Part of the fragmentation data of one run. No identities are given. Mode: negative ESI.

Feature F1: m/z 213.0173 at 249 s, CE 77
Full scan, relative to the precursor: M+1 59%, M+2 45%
[61.988:100]
[113.036:26]
[114.936:24]
[168.990:51]
[170.938:42]
[193.900:24]
[197.992:84]
[213.016:39]

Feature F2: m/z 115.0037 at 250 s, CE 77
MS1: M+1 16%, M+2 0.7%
[41.003:15]
[43.019:9]
[44.998:9]
[53.003:1]
[59.014:1]
[71.014:100]
[72.017:1]
[87.009:4]
[115.004:40]

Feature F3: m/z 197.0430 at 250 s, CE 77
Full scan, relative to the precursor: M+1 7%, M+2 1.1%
[45.993:3]
[61.988:100]
[76.970:2]
[85.041:2]
[126.056:2]
[134.048:2]
[134.865:5]
[138.912:3]
[154.947:2]
[178.984:6]

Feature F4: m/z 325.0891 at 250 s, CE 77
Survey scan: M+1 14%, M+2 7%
[61.988:100]

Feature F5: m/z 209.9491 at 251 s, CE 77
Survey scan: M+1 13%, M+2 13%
[61.988:100]
[78.959:2]
[152.996:2]
[209.949:24]

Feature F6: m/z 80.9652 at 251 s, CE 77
[63.963:1]
[69.097:1]
[80.965:100]

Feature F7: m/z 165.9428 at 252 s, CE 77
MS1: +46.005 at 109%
[41.999:3]
[45.994:4]
[61.988:100]
[80.965:7]
[85.041:2]
[95.014:2]
[101.981:34]
[136.017:3]
[138.057:3]
[139.052:3]

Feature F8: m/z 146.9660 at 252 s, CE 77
[45.993:3]
[61.988:100]
[146.966:2]

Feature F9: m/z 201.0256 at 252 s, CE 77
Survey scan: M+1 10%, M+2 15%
[59.014:100]
[61.988:4]
[157.036:7]
[159.015:2]
[201.025:11]

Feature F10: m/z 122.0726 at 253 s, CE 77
[41.999:4]
[45.993:4]
[61.021:72]
[61.988:100]
[67.030:2]
[76.040:12]
[79.957:29]
[94.030:2]
[94.981:14]
[122.073:27]

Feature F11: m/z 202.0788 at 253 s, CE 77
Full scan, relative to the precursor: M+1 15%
[59.014:100]
[61.018:3]
[61.988:20]
[98.036:3]
[129.056:3]
[159.034:5]
[160.977:3]
[174.993:4]

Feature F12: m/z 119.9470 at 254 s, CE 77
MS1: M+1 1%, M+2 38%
[45.993:3]
[61.988:100]
[79.957:1]
[119.947:7]

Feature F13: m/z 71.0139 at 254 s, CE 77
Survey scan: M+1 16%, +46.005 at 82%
[41.003:15]
[43.019:5]
[43.240:3]
[43.789:3]
[51.368:3]
[52.305:3]
[53.003:4]
[56.330:3]
[64.796:3]
[71.014:100]

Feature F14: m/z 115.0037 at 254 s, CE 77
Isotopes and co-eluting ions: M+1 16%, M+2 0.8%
[41.003:14]
[43.019:9]
[44.998:10]
[53.003:2]
[59.014:1]
[71.014:100]
[71.050:1]
[72.017:1]
[87.009:5]
[115.004:46]

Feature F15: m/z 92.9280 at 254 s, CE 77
[43.949:8]
[45.109:9]
[52.815:7]
[55.428:7]
[59.774:7]
[73.222:8]
[83.334:8]
[83.726:8]
[83.759:7]
[92.928:100]

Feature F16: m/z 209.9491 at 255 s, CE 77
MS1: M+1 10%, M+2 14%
[61.988:100]
[78.959:3]
[152.996:4]
[209.949:30]

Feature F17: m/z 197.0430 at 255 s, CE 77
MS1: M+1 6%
[45.994:3]
[61.988:100]
[76.970:3]
[85.041:1]
[126.056:4]
[134.866:7]
[175.171:1]
[178.984:9]
[195.048:2]

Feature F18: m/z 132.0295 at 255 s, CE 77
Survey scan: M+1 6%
[41.031:11]
[44.998:18]
[58.029:2]
[59.014:2]
[59.041:17]
[69.026:3]
[71.014:3]
[87.036:100]
[88.040:2]
[132.030:24]

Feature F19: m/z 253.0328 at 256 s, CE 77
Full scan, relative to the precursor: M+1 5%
[57.976:61]
[61.988:100]
[124.008:7]
[147.031:20]
[148.016:8]
[171.135:8]
[190.037:96]
[198.954:30]
[235.011:9]
[245.212:10]

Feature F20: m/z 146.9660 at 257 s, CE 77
[45.993:3]
[61.988:100]
[146.966:2]

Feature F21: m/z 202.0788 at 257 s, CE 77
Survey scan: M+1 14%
[46.019:2]
[59.014:100]
[60.017:2]
[61.018:2]
[61.988:19]
[159.033:5]
[161.013:3]
[174.993:4]

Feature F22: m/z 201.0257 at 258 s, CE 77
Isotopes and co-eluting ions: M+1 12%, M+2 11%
[59.014:100]
[61.988:6]
[157.036:6]
[159.015:2]
[201.026:12]

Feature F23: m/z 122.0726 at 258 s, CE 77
[61.021:13]
[61.988:33]
[76.040:1]
[79.957:7]
[91.059:100]
[94.981:5]
[122.073:36]

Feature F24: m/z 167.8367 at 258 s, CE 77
[40.524:3]
[40.992:3]
[47.323:4]
[76.721:3]
[86.276:3]
[94.151:3]
[132.868:100]
[167.836:24]

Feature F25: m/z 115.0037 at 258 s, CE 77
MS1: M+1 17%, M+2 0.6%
[41.003:13]
[43.019:8]
[44.998:10]
[59.014:1]
[71.014:100]
[72.017:2]
[87.009:4]
[115.004:42]

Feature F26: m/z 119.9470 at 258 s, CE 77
[45.993:3]
[61.988:100]
[79.957:1]
[89.052:3]
[119.947:5]

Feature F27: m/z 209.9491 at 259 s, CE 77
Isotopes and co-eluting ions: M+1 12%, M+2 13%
[61.988:100]
[78.959:2]
[152.996:2]
[209.949:29]

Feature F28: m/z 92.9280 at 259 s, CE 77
[41.049:7]
[44.006:10]
[46.974:9]
[49.998:8]
[53.034:9]
[65.015:9]
[86.896:8]
[86.949:14]
[91.009:9]
[92.928:100]

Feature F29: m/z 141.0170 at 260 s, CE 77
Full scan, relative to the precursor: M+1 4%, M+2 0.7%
[59.014:100]
[141.017:1]

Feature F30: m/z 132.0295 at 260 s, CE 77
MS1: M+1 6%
[41.031:10]
[44.998:14]
[57.026:2]
[58.029:2]
[59.041:17]
[69.026:4]
[71.014:3]
[87.036:100]
[88.040:2]
[132.029:23]

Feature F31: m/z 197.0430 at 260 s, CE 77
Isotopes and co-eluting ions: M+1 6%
[45.994:3]
[61.988:100]
[76.970:5]
[121.030:3]
[126.056:5]
[127.082:2]
[134.048:3]
[134.866:7]
[154.948:2]
[178.984:11]

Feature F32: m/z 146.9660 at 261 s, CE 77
[45.993:3]
[61.988:100]
[146.966:1]

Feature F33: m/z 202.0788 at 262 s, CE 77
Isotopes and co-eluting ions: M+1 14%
[59.014:100]
[60.017:3]
[61.988:25]
[90.127:2]
[92.058:2]
[96.019:2]
[141.931:2]
[159.034:6]
[172.143:3]
[174.993:4]

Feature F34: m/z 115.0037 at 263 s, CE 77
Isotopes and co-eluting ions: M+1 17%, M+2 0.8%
[41.003:13]
[43.019:9]
[44.998:9]
[53.003:1]
[71.014:100]
[72.017:2]
[87.009:4]
[115.004:42]

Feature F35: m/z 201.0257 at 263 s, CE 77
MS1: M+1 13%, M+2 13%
[59.014:100]
[61.988:4]
[157.036:7]
[159.015:2]
[201.026:13]

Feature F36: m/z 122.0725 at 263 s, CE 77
[41.999:3]
[58.926:3]
[61.021:58]
[61.988:100]
[76.039:6]
[79.957:23]
[91.059:11]
[94.030:8]
[94.981:10]
[122.073:25]

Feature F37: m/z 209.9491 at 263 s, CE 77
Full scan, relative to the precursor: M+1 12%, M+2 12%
[61.988:100]
[78.959:2]
[152.996:2]
[209.949:34]

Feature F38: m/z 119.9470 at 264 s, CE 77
[45.994:2]
[61.988:100]
[119.947:4]

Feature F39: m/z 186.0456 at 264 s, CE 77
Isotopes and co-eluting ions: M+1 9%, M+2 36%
[43.000:29]
[71.014:5]
[114.025:2]
[115.021:100]

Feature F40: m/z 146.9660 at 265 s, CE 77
[45.994:3]
[61.988:100]
[89.024:3]
[146.966:2]

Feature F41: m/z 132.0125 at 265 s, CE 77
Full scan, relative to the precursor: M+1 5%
[41.031:10]
[42.942:2]
[43.000:3]
[44.998:13]
[57.026:3]
[59.041:16]
[66.895:2]
[69.026:4]
[87.036:83]
[132.013:100]

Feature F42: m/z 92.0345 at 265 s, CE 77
[43.010:4]
[44.022:1]
[45.026:31]
[46.027:1]
[74.024:1]
[90.019:1]
[92.035:100]

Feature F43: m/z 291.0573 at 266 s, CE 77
[61.988:2]
[72.993:4]
[87.009:4]
[89.025:2]
[114.989:2]
[129.005:27]
[184.994:7]
[199.010:42]
[201.026:100]
[202.028:2]

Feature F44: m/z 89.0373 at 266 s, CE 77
[41.003:16]
[43.019:100]
[71.014:4]
[87.009:3]

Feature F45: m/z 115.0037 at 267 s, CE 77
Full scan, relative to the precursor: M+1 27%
[41.003:14]
[43.000:10]
[43.019:9]
[44.998:11]
[53.003:1]
[71.014:100]
[72.017:2]
[87.009:4]
[115.004:40]

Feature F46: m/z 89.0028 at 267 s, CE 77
[41.003:21]
[43.019:100]
[71.014:4]
[87.009:4]

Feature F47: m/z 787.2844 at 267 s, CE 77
[105.035:95]
[174.960:100]
[188.818:82]
[220.209:78]
[242.889:86]
[330.189:88]

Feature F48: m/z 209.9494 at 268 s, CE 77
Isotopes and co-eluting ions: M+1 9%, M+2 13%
[61.988:100]
[78.959:3]
[152.996:3]
[173.990:1]
[209.949:30]

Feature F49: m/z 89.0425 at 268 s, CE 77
[41.003:12]
[43.019:100]
[71.014:4]
[87.009:5]

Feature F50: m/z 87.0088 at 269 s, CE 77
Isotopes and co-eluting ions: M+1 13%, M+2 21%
[41.003:3]
[43.019:2]
[48.916:1]
[59.014:7]
[87.009:100]

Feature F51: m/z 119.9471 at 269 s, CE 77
[40.945:1]
[45.993:2]
[61.988:100]
[72.993:2]
[89.058:1]
[119.947:7]

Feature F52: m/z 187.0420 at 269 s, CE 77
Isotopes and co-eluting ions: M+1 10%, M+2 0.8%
[43.000:15]
[71.014:3]
[114.025:1]
[115.021:52]
[143.052:1]
[187.042:100]

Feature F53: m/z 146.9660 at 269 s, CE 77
[45.993:3]
[61.988:100]
[89.025:3]
[146.966:2]

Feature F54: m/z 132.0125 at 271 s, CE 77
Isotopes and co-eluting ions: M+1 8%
[41.031:9]
[42.003:7]
[43.000:8]
[44.998:11]
[59.041:17]
[87.036:100]
[103.960:3]
[114.025:6]
[115.021:6]
[132.013:38]

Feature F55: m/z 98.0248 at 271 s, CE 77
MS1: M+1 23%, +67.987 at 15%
[45.792:2]
[51.477:3]
[61.988:3]
[66.735:2]
[69.114:2]
[72.759:2]
[85.164:3]
[98.025:100]

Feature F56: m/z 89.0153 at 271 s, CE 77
[41.003:17]
[43.019:100]
[71.014:5]
[87.009:3]

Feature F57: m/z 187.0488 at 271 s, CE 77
[43.000:31]
[71.014:6]
[114.024:2]
[115.021:100]

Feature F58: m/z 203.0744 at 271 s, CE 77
[59.014:100]
[72.969:17]
[131.001:16]
[198.895:17]

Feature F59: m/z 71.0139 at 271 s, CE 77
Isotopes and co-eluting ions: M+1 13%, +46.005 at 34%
[40.252:2]
[40.268:2]
[41.003:25]
[43.019:8]
[44.178:2]
[44.998:3]
[45.864:2]
[64.295:2]
[71.014:100]

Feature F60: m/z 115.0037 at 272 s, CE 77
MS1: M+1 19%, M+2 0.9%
[41.003:12]
[43.000:3]
[43.019:7]
[44.998:8]
[53.003:1]
[71.014:100]
[72.017:2]
[87.009:3]
[115.004:44]

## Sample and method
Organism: Mus musculus
Acquired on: Thermo orbitrap exploris 240
This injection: treatment: 13C-labelled BCAA (Leu, Ile, Val) tracer; time: 24 h; material: differentiated brown adipocytes; genotype: MBC knockout; Cell; chromatography: HILIC; ACQUITY UPLC BEH Amide (100 × 2.1mm, 1.7um)
Study: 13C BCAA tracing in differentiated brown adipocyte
